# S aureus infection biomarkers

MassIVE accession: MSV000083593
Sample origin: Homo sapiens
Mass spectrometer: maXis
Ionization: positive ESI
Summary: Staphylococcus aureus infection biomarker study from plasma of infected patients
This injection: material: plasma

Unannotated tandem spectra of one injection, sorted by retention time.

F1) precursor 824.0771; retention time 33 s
• 149.017[7]
• 188.072[5]
• 203.052[87]
• 204.054[9]
• 205.052[6]
• 210.049[8]
• 275.983[8]
• 644.013[100]
• 645.005[21]

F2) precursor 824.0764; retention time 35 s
• 104.104[5]
• 203.051[100]
• 204.052[10]
• 219.022[4]
• 275.991[6]
• 643.938[8]
• 644.007[68]
• 645.022[12]

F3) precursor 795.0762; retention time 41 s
• 98.915[4]
• 174.051[17]
• 175.056[6]
• 210.050[6]
• 622.024[7]
• 644.010[100]
• 645.013[20]

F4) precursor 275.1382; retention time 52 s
• 126.091[71]
• 127.092[11]
• 160.027[12]
• 178.039[11]
• 190.085[25]
• 199.092[21]
• 202.075[9]
• 209.060[15]
• 227.069[40]
• 245.080[100]

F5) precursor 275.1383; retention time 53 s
• 126.090[65]
• 160.026[12]
• 178.037[10]
• 190.085[27]
• 199.091[17]
• 209.059[22]
• 227.070[39]
• 245.079[100]
• 246.080[10]
• 263.090[8]

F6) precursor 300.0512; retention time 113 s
• 138.056[29]
• 190.047[14]
• 191.055[9]
• 192.063[44]
• 203.056[8]
• 208.057[14]
• 218.039[100]
• 219.042[13]
• 220.058[29]
• 282.037[9]

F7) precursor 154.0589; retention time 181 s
• 101.019[16]
• 107.029[13]
• 109.044[5]
• 121.044[12]
• 127.034[100]
• 128.038[10]
• 129.044[11]
• 141.015[6]
• 141.050[8]
• 151.034[31]

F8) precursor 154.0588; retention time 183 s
• 101.020[12]
• 101.037[7]
• 107.028[16]
• 109.042[7]
• 121.043[11]
• 127.034[100]
• 128.038[9]
• 129.043[10]
• 141.013[8]
• 151.034[29]

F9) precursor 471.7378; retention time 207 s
• 86.097[22]
• 110.071[96]
• 159.091[40]
• 173.126[24]
• 296.151[100]
• 306.118[48]
• 324.143[67]
• 325.148[23]
• 435.177[33]
• 453.184[23]

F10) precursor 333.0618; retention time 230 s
• 198.081[9]
• 212.096[9]
• 213.102[27]
• 226.073[50]
• 227.118[9]
• 240.089[18]
• 241.096[100]
• 242.099[13]
• 255.111[23]
• 283.105[21]

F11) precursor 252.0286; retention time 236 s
• 151.009[49]
• 152.015[25]
• 153.018[6]
• 204.062[35]
• 205.067[7]
• 220.060[3]
• 234.019[100]
• 235.025[35]
• 236.016[7]
• 252.030[5]

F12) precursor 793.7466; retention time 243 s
• 110.071[23]
• 183.150[40]
• 185.056[24]
• 211.141[25]
• 213.085[100]
• 284.121[34]
• 339.206[47]
• 443.141[22]
• 514.176[32]
• 764.424[25]

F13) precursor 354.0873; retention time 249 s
• 119.057[22]
• 204.064[16]
• 205.069[9]
• 222.072[7]
• 236.036[100]
• 237.040[9]
• 252.116[8]
• 255.088[9]
• 321.111[27]
• 354.087[13]

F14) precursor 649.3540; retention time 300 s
• 101.060[6]
• 192.101[9]
• 218.119[5]
• 234.113[100]
• 235.119[18]
• 236.127[13]
• 301.115[4]
• 343.163[11]
• 359.197[13]
• 649.353[5]

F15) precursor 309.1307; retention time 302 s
• 105.069[9]
• 121.028[6]
• 175.038[100]
• 176.043[8]
• 183.080[6]
• 189.054[12]
• 191.032[13]
• 215.068[9]
• 251.068[57]
• 293.118[6]

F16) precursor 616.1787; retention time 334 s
• 285.127[4]
• 498.154[6]
• 555.174[4]
• 556.175[4]
• 557.161[63]
• 558.163[12]
• 559.171[6]
• 614.185[6]
• 614.343[4]
• 616.175[100]

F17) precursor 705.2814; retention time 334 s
• 320.142[9]
• 321.150[9]
• 352.159[11]
• 353.170[15]
• 394.214[100]
• 395.219[23]
• 420.195[27]
• 644.017[36]
• 645.005[8]
• 705.286[12]

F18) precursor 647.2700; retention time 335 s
• 190.086[7]
• 299.137[100]
• 300.143[17]
• 301.117[8]
• 327.129[10]
• 329.149[6]
• 413.168[6]
• 441.167[9]
• 443.179[7]
• 647.271[15]

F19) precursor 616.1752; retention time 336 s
• 184.070[3]
• 498.137[3]
• 499.149[4]
• 543.147[3]
• 557.164[47]
• 558.165[15]
• 559.173[3]
• 614.155[4]
• 614.185[4]
• 616.176[100]

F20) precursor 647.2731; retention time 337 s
• 205.094[8]
• 233.089[6]
• 271.112[6]
• 286.128[6]
• 299.137[100]
• 300.145[13]
• 301.113[6]
• 327.130[8]
• 441.166[8]
• 647.267[15]

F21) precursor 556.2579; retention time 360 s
• 158.081[100]
• 280.149[29]
• 320.147[60]
• 321.150[21]
• 362.192[13]
• 395.173[19]
• 437.225[79]
• 438.224[18]
• 463.205[41]
• 464.205[13]

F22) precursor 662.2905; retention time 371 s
• 190.084[8]
• 205.096[7]
• 255.113[13]
• 313.155[100]
• 314.157[21]
• 315.131[11]
• 341.151[8]
• 455.182[11]
• 457.194[10]
• 662.292[8]

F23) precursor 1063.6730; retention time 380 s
• 104.106[20]
• 184.072[43]
• 502.329[5]
• 520.339[100]
• 521.343[26]
• 526.328[5]
• 544.339[95]
• 545.343[27]
• 546.346[5]
• 1063.674[23]

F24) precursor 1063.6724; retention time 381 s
• 104.106[29]
• 184.072[55]
• 502.330[5]
• 520.339[100]
• 521.342[27]
• 526.328[5]
• 542.322[9]
• 544.339[94]
• 545.343[25]
• 1063.673[11]

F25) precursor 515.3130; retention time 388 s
• 104.106[18]
• 146.981[78]
• 184.070[21]
• 239.238[8]
• 257.245[7]
• 313.272[100]
• 314.276[7]
• 364.016[7]
• 459.246[53]
• 460.260[8]

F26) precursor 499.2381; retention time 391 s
• 184.072[40]
• 238.101[22]
• 306.129[10]
• 320.143[24]
• 338.154[86]
• 339.157[20]
• 380.200[100]
• 381.204[26]
• 406.180[53]
• 407.181[12]

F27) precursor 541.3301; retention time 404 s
• 104.106[55]
• 146.981[20]
• 184.072[18]
• 216.978[7]
• 339.218[6]
• 339.288[30]
• 475.214[10]
• 485.262[100]
• 486.264[8]
• 504.342[13]

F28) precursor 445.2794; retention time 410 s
• 121.064[16]
• 123.079[14]
• 149.058[28]
• 151.074[32]
• 167.069[34]
• 169.049[24]
• 169.084[15]
• 195.064[100]
• 223.060[50]
• 241.066[15]

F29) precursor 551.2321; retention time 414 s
• 104.106[23]
• 124.999[7]
• 181.024[3]
• 184.072[100]
• 185.075[13]
• 186.075[4]
• 530.362[3]
• 548.367[6]
• 549.370[5]
• 551.231[3]

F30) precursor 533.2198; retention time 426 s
• 111.078[2]
• 133.086[3]
• 184.073[12]
• 321.143[2]
• 343.199[3]
• 345.177[3]
• 531.367[2]
• 533.221[100]
